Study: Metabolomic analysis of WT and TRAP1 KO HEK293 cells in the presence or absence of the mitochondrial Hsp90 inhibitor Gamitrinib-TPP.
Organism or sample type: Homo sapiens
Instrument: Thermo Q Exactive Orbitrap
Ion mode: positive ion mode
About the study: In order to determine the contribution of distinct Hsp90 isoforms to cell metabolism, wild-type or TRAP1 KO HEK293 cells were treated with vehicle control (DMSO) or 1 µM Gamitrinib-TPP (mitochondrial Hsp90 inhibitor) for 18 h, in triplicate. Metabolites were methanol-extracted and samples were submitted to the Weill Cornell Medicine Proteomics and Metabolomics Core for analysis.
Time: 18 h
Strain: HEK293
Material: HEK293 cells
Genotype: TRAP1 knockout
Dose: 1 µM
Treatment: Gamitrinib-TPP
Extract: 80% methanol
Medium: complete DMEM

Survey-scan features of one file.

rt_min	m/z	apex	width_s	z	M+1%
10.35	161.092	1.3e5	14	-	-
10.35	221.988	8.9e4	12	-	-
10.35	140.002	6.5e4	20	-	-
10.35	493.118	6.3e4	11	-	-
10.35	329.100	6.0e4	7	-	-
10.35	413.083	5.5e4	13	-	-
10.35	366.116	5.5e4	5	-	-
10.35	107.967	4.9e4	11	-	-
10.35	116.107	4.8e4	21	-	-
10.35	284.134	4.8e4	7	-	-
10.35	283.075	4.8e4	11	-	-
10.35	402.133	4.5e4	12	-	-
10.35	237.196	4.3e4	21	-	-
10.35	199.180	2.9e4	24	-	-
10.35	573.053	2.9e4	11	-	-
10.35	82.052	2.8e4	5	-	-
10.35	424.115	2.7e4	11	-	-
10.35	115.050	1.8e4	17	-	-
10.37	330.096	2.1e5	10	-	-
10.37	383.115	1.8e5	11	-	-
10.37	291.021	1.6e5	10	-	-
10.37	219.026	1.2e5	13	-	-
10.37	352.078	9.1e4	7	-	-
10.37	287.146	8.8e4	10	-	-
10.37	299.053	8.7e4	10	-	-
10.37	121.063	8.4e4	13	-	-
10.37	495.075	8.2e4	13	-	-
10.37	380.151	8.2e4	8	-	-
10.37	235.080	6.4e4	10	-	-
10.37	142.048	5.7e4	6	-	-
10.37	532.141	5.6e4	8	-	-
10.37	146.980	5.4e4	15	-	-
10.37	350.087	5.2e4	8	-	-
10.37	457.133	5.1e4	11	-	-
10.37	259.060	4.8e4	12	-	-
10.37	246.032	4.4e4	6	-	-
10.37	205.056	4.4e4	8	-	-
10.37	113.046	2.3e4	10	-	-
10.37	223.985	1.8e4	13	-	-
10.39	335.094	1.6e5	16	-	-
10.39	126.055	1.1e5	19	-	-
10.39	262.128	1.1e5	8	-	-
10.39	130.063	9.3e4	12	-	-
10.39	179.056	8.4e4	11	-	-
10.39	341.081	7.8e4	10	-	-
10.39	120.071	6.2e4	10	-	-
10.39	193.095	6.2e4	7	-	-
10.39	226.080	5.8e4	7	-	-
10.39	440.092	5.0e4	10	-	-
10.39	217.129	4.7e4	8	-	-
10.39	159.113	4.4e4	16	-	-
10.39	164.930	4.3e4	6	-	-
10.39	321.043	4.1e4	8	-	-
10.39	384.006	4.0e4	5	-	-
10.39	249.007	3.9e4	8	-	-
10.39	448.065	2.0e4	10	-	-
10.41	131.082	2.1e5	16	-	-
10.41	307.026	1.5e5	17	-	-
10.41	180.003	1.3e5	18	-	-
10.41	129.071	8.3e4	6	-	-
10.41	345.980	4.4e4	12	-	-
10.41	274.274	3.7e4	11	-	-
10.41	328.106	3.2e4	6	-	-
10.43	82.052	1.1e5	13	-	-
10.43	295.031	7.4e4	8	-	-
10.43	93.045	5.8e4	9	-	-
10.43	79.990	5.7e4	14	-	-
10.43	326.082	3.8e4	7	-	-
10.43	267.032	3.7e4	5	-	-
10.43	198.043	3.6e4	9	-	-
10.43	169.079	3.2e4	12	-	-
10.43	166.107	3.2e4	13	-	-
10.43	133.105	3.0e4	11	-	-
10.43	538.098	3.0e4	5	-	-
10.43	124.059	3.0e4	10	-	-
10.43	261.121	2.7e4	11	-	-
10.43	386.004	2.6e4	8	-	-
10.43	351.069	2.5e4	8	-	-
10.45	144.982	9.7e4	16	-	-
10.45	128.953	6.9e4	6	-	-
10.45	175.119	5.5e4	21	-	-
10.45	146.019	3.7e4	10	-	-
10.45	306.030	3.6e4	13	-	-
10.45	139.087	3.2e4	10	-	-
10.45	227.060	3.2e4	10	-	-
10.45	168.032	2.9e4	6	-	-
10.45	201.044	2.8e4	6	-	-
10.45	158.118	2.2e4	9	-	-
10.45	228.232	1.3e4	7	-	-
10.47	153.991	1.7e5	10	-	-
10.47	111.055	1.3e5	29	-	-
10.47	311.026	1.2e5	7	-	-
10.47	344.089	1.0e5	12	-	-
10.47	139.050	6.6e4	15	-	-
10.47	454.023	5.9e4	6	-	-
10.47	393.297	5.7e4	15	-	-
10.47	172.170	4.3e4	24	-	-
10.47	171.088	4.1e4	7	-	-
10.47	392.287	2.9e4	18	-	-
10.47	329.006	2.8e4	15	-	-
10.47	125.082	2.2e4	7	-	-
10.49	300.987	1.6e5	10	-	-
10.49	138.066	1.1e5	17	-	-
10.49	156.087	8.4e4	11	-	-
10.49	183.062	4.2e4	7	-	-
10.49	199.039	4.0e4	10	-	-
10.49	144.102	3.3e4	9	-	-
10.49	112.076	3.2e4	12	-	-
10.49	223.058	3.1e4	12	-	-
10.49	168.123	2.6e4	11	-	-
10.49	222.005	2.6e4	7	-	-
10.49	259.025	2.1e4	5	-	-
10.49	172.152	2.0e4	7	-	-
10.51	215.070	8.6e4	10	-	-
10.51	136.076	8.0e4	22	-	-
10.51	447.984	4.9e4	6	-	-
10.51	152.071	4.8e4	17	-	-
10.51	207.088	3.7e4	10	-	-
10.51	144.138	3.7e4	10	-	-
10.51	279.005	3.4e4	7	-	-
10.51	316.962	2.8e4	9	-	-
10.51	111.092	2.8e4	6	-	-
10.51	289.944	2.7e4	6	-	-
10.51	180.102	2.5e4	7	-	-
10.51	242.284	2.3e4	16	-	-
10.51	152.082	2.1e4	6	-	-
10.51	151.087	1.8e4	10	-	-
10.53	245.080	1.6e5	11	-	-
10.53	325.055	4.8e4	6	-	-
10.53	426.002	4.5e4	6	-	-
10.53	126.074	4.5e4	11	-	-
10.53	188.128	2.6e4	9	-	-
10.53	100.039	2.6e4	9	-	-
10.53	141.091	2.1e4	9	-	-
10.53	107.070	1.6e4	7	-	-
10.55	382.038	1.7e5	10	-	-
10.55	236.113	5.2e4	17	-	-
10.55	495.109	4.5e4	5	-	-
10.55	529.035	4.0e4	5	-	-
10.55	140.107	3.8e4	12	-	-
10.55	169.134	3.6e4	15	-	-
10.55	188.176	3.6e4	12	-	-
10.55	82.945	3.5e4	7	-	-
10.55	105.074	2.8e4	16	-	-
10.55	127.050	2.3e4	11	-	-
10.57	106.086	2.1e5	21	-	-
10.57	100.112	1.9e5	18	-	-
10.57	404.020	1.8e5	10	-	-
10.57	567.011	1.6e5	14	-	-
10.57	188.004	1.3e5	6	-	-
10.57	463.978	1.3e5	14	-	-
10.57	757.082	1.1e5	5	-	-
10.57	150.000	1.1e5	11	-	-
10.57	485.071	1.0e5	7	-	-
10.57	190.107	9.0e4	7	-	-
10.57	80.948	9.0e4	10	-	-
10.57	227.944	8.9e4	16	-	-
10.57	435.989	8.5e4	15	-	-
10.57	507.053	7.3e4	8	-	-
10.57	111.026	7.3e4	4	-	-
10.57	304.161	6.7e4	6	-	-
10.57	189.123	6.7e4	9	-	-
10.57	457.971	6.3e4	10	-	-
10.57	479.952	5.7e4	8	-	-
10.57	610.975	5.6e4	7	-	-
10.57	305.103	5.4e4	12	-	-
10.57	277.085	4.7e4	5	-	-
10.57	547.025	4.7e4	6	-	-
10.57	330.073	4.2e4	7	-	-
10.57	112.087	4.1e4	16	-	-
10.57	174.087	4.0e4	6	-	-
10.57	257.023	3.8e4	6	-	-
10.57	126.066	3.6e4	11	-	-
10.57	247.075	3.6e4	7	-	-
10.57	377.203	3.5e4	4	-	-
10.59	279.046	2.0e5	8	-	-
10.59	308.091	1.9e5	6	-	-
10.59	192.086	1.3e5	6	-	-
10.59	381.079	9.4e4	8	-	-
10.59	194.085	9.2e4	6	-	-
10.59	218.102	8.0e4	7	-	-
10.59	400.028	7.9e4	12	-	-
10.59	775.074	7.9e4	11	-	-
10.59	233.059	7.7e4	7	-	-
10.59	196.064	7.1e4	6	-	-
10.59	198.097	6.5e4	6	-	-
10.59	180.159	5.9e4	10	-	-
10.59	151.053	5.8e4	7	-	-
10.59	228.196	5.6e4	12	-	-
10.59	374.941	5.0e4	10	-	-
10.59	218.114	4.5e4	10	-	-
10.59	318.978	4.4e4	6	-	-
10.59	116.118	4.4e4	6	-	-
10.59	373.321	4.2e4	13	-	-
10.59	861.002	3.7e4	5	-	-
10.61	162.076	1.5e5	7	-	-
10.61	246.097	1.3e5	6	-	-
10.61	196.073	1.2e5	18	-	-
10.61	482.522	1.1e5	6	-	-
10.61	692.025	9.5e4	12	-	-
10.61	169.044	9.4e4	10	-	-
10.61	90.091	8.2e4	24	-	-
10.61	648.062	7.9e4	9	-	-
10.61	142.123	7.7e4	24	-	-
10.61	126.016	7.3e4	6	-	-
10.61	108.011	7.0e4	13	-	-
10.61	138.055	6.1e4	7	-	-
10.61	115.087	4.5e4	12	-	-
10.63	670.045	1.3e5	7	-	-
10.63	376.051	1.2e5	12	-	-
10.63	239.139	1.1e5	9	-	-
10.63	501.067	1.1e5	8	-	-
10.63	605.059	8.0e4	9	-	-
10.63	626.079	7.8e4	8	-	-
10.63	789.072	7.4e4	8	-	-
10.63	585.554	7.4e4	8	-	-
10.63	607.058	6.9e4	7	-	-
10.63	471.531	6.4e4	8	-	-
10.65	551.061	1.7e5	6	-	-
10.65	127.019	1.3e5	11	-	-
10.65	79.228	1.3e5	8	-	-
10.65	442.059	1.2e5	8	-	-
10.65	534.039	1.2e5	7	1	39
10.65	389.056	1.1e5	6	-	-
10.65	450.047	1.1e5	13	-	-
10.65	75.031	9.0e4	5	-	-
10.65	660.061	9.0e4	6	-	-
10.65	181.037	8.9e4	12	-	-
10.65	546.030	8.5e4	5	-	-
10.65	518.092	3.7e4	6	-	-
10.67	783.080	2.0e5	8	-	-
10.67	287.043	1.9e5	13	-	-
10.67	795.058	1.9e5	12	-	-
10.67	253.032	1.6e5	8	-	-
10.67	128.107	1.4e5	24	-	-
10.67	395.047	1.1e5	11	-	-
10.67	79.006	1.0e5	9	-	-
10.67	716.026	8.3e4	22	-	-
10.67	79.005	4.6e4	7	-	-
10.67	79.672	3.7e4	8	-	-
10.69	122.096	2.1e5	60	-	-
10.69	283.050	1.8e5	9	-	-
10.69	274.091	1.6e5	5	-	-
10.69	588.993	1.3e5	8	-	-
10.69	550.062	5.8e4	9	-	-
10.69	78.784	4.5e4	6	-	-
10.71	781.083	2.0e5	12	-	-
10.71	817.039	2.0e5	8	-	-
10.71	501.053	2.0e5	12	-	-
10.71	555.055	1.7e5	9	-	-
10.71	80.049	1.5e5	27	-	-
10.71	272.091	1.4e5	9	-	-
10.71	658.064	1.4e5	7	-	-
10.71	720.019	1.3e5	22	-	-
10.71	79.450	1.0e5	13	-	-
10.71	839.022	9.6e4	8	-	-
10.71	871.076	5.5e4	9	-	-
10.73	543.174	1.6e5	5	-	-
10.73	130.089	1.5e5	15	-	-
10.75	393.050	2.0e5	15	-	-
10.75	332.956	1.8e5	11	-	-
10.75	320.074	1.4e5	8	-	-
10.77	718.022	1.7e5	11	-	-
10.77	485.033	1.6e5	8	-	-
10.77	79.228	8.7e4	8	-	-
10.79	440.142	1.8e5	4	-	-
10.79	214.091	1.7e5	19	-	-
10.79	92.011	4.9e4	13	-	-
10.81	463.051	2.1e5	8	-	-
10.81	462.124	1.6e5	7	-	-
10.81	331.101	1.5e5	4	-	-
10.81	310.113	7.7e4	18	-	-
10.81	296.116	7.6e4	22	-	-
10.83	104.107	2.0e5	6	-	-
10.83	198.010	2.0e5	27	-	-
10.83	74.023	1.8e5	11	-	-
10.83	85.028	8.0e4	15	-	-
10.85	354.011	2.0e5	9	-	-
10.85	128.071	1.9e5	22	-	-
10.85	130.038	1.6e5	13	-	-
10.85	130.081	1.2e5	11	-	-
10.87	86.060	2.1e5	19	-	-
10.87	172.073	2.0e5	18	-	-
10.87	375.065	2.0e5	9	-	-
10.87	353.083	1.3e5	6	-	-
10.87	131.081	6.0e4	33	-	-
10.87	236.113	5.8e4	47	-	-
10.91	119.090	1.7e5	16	-	-
10.91	294.118	1.6e5	9	-	-
10.92	166.098	1.5e5	297	-	-
10.92	72.081	1.2e5	5	-	-
10.92	105.074	1.0e5	12	-	-
10.92	234.097	8.4e4	7	-	-
10.94	87.055	1.8e5	10	-	-
10.94	156.080	1.7e5	7	-	-
10.94	417.049	1.4e5	5	-	-
10.94	96.922	1.4e5	7	-	-
10.94	292.122	1.2e5	12	-	-
10.94	239.139	1.0e5	7	-	-
10.94	227.944	9.6e4	5	-	-
10.94	225.087	9.0e4	8	-	-
10.94	138.055	8.9e4	6	-	-
10.94	332.561	3.4e4	14	-	-
10.96	192.998	2.0e5	7	-	-
10.96	82.945	1.5e5	10	-	-
10.96	87.044	1.4e5	14	-	-
10.96	322.107	1.3e5	6	-	-
10.96	323.093	1.3e5	7	-	-
10.96	137.046	1.3e5	24	-	-
10.96	157.074	1.3e5	24	-	-
10.96	360.093	1.2e5	12	-	-
10.96	194.085	1.2e5	13	-	-
10.96	142.948	1.1e5	7	-	-
10.96	138.906	1.1e5	6	-	-
10.96	116.034	1.1e5	6	-	-
10.96	306.957	1.0e5	6	-	-
10.96	289.049	9.5e4	8	-	-
10.96	198.862	9.1e4	7	-	-
10.96	301.112	8.4e4	5	-	-
10.96	164.930	7.8e4	7	-	-
10.96	139.050	6.8e4	48	-	-
10.96	264.973	6.4e4	8	-	-
10.96	121.974	6.1e4	8	-	-
10.98	158.165	2.2e5	95	-	-
10.98	100.112	2.1e5	20	-	-
10.98	100.076	2.0e5	34	-	-
10.98	171.017	2.0e5	8	-	-
10.98	306.062	1.8e5	14	-	-
10.98	250.051	1.8e5	14	-	-
10.98	101.060	1.7e5	10	-	-
10.98	214.021	1.7e5	7	-	-
10.98	234.983	1.5e5	7	-	-
10.98	513.127	1.0e5	6	-	-
10.98	413.102	9.9e4	8	-	-
10.98	218.114	9.6e4	10	-	-
10.98	87.100	8.7e4	16	-	-
10.98	154.016	8.4e4	6	-	-
10.98	250.996	8.3e4	8	-	-
10.98	233.066	7.4e4	8	-	-
10.98	403.034	7.0e4	5	-	-
10.98	164.029	6.9e4	6	-	-
10.98	310.999	6.9e4	8	-	-
10.98	228.196	6.5e4	20	-	-
10.98	382.072	6.5e4	5	-	-
10.98	134.058	5.2e4	7	-	-
10.98	361.049	3.8e4	6	-	-
11.00	103.087	1.7e5	33	-	-
11.00	152.071	6.1e4	36	-	-
11.00	140.002	5.3e4	32	-	-
11.00	189.087	4.9e4	14	-	-
11.00	140.107	4.0e4	29	-	-
11.00	203.114	3.9e4	5	-	-
11.00	79.990	3.7e4	17	-	-
11.00	264.090	3.5e4	8	-	-
11.00	196.865	3.2e4	12	-	-
11.02	150.091	5.3e4	37	-	-
11.02	106.086	5.1e4	31	-	-
11.02	182.032	4.7e4	23	-	-
11.02	142.086	4.7e4	94	-	-
11.02	331.060	4.3e4	10	-	-
11.02	854.148	4.2e4	7	1	70
11.02	244.191	3.2e4	30	-	-
11.02	127.050	2.5e4	30	-	-
11.02	223.058	2.5e4	18	-	-
11.05	127.073	7.5e4	43	-	-
11.05	169.133	4.0e4	29	-	-
11.05	144.138	3.4e4	29	-	-
11.05	126.066	3.3e4	217	-	-
11.05	169.079	3.3e4	26	-	-
11.05	156.086	2.9e4	15	-	-
11.05	123.092	2.9e4	22	-	-
11.05	252.144	2.7e4	28	-	-
11.05	111.066	2.6e4	24	-	-
11.05	233.113	2.5e4	28	-	-
11.05	157.097	2.3e4	24	-	-
11.05	154.086	1.9e4	32	-	-
11.05	203.184	1.9e4	23	-	-
11.05	187.180	1.9e4	22	-	-
11.07	708.080	1.3e5	15	-	-
11.07	329.005	3.5e4	19	-	-
11.07	333.177	3.5e4	10	-	-
11.07	133.105	2.8e4	28	-	-
11.07	198.168	2.8e4	37	-	-
11.07	112.087	2.4e4	23	-	-
11.07	507.129	2.4e4	6	-	-
11.07	173.092	2.3e4	11	-	-
11.07	174.112	2.1e4	28	-	-
11.07	82.052	2.0e4	19	-	-
11.07	225.135	2.0e4	29	-	-
11.07	130.123	1.9e4	31	-	-
11.07	272.185	1.8e4	18	-	-
11.07	228.232	1.7e4	15	-	-
11.07	231.124	1.6e4	28	-	-
11.09	156.083	9.8e4	16	-	-
11.09	146.092	5.3e4	20	-	-
11.09	230.186	5.3e4	14	-	-
11.09	309.148	4.2e4	9	-	-
11.09	199.039	4.0e4	37	-	-
11.09	156.102	3.5e4	26	-	-
11.09	276.166	3.0e4	8	-	-
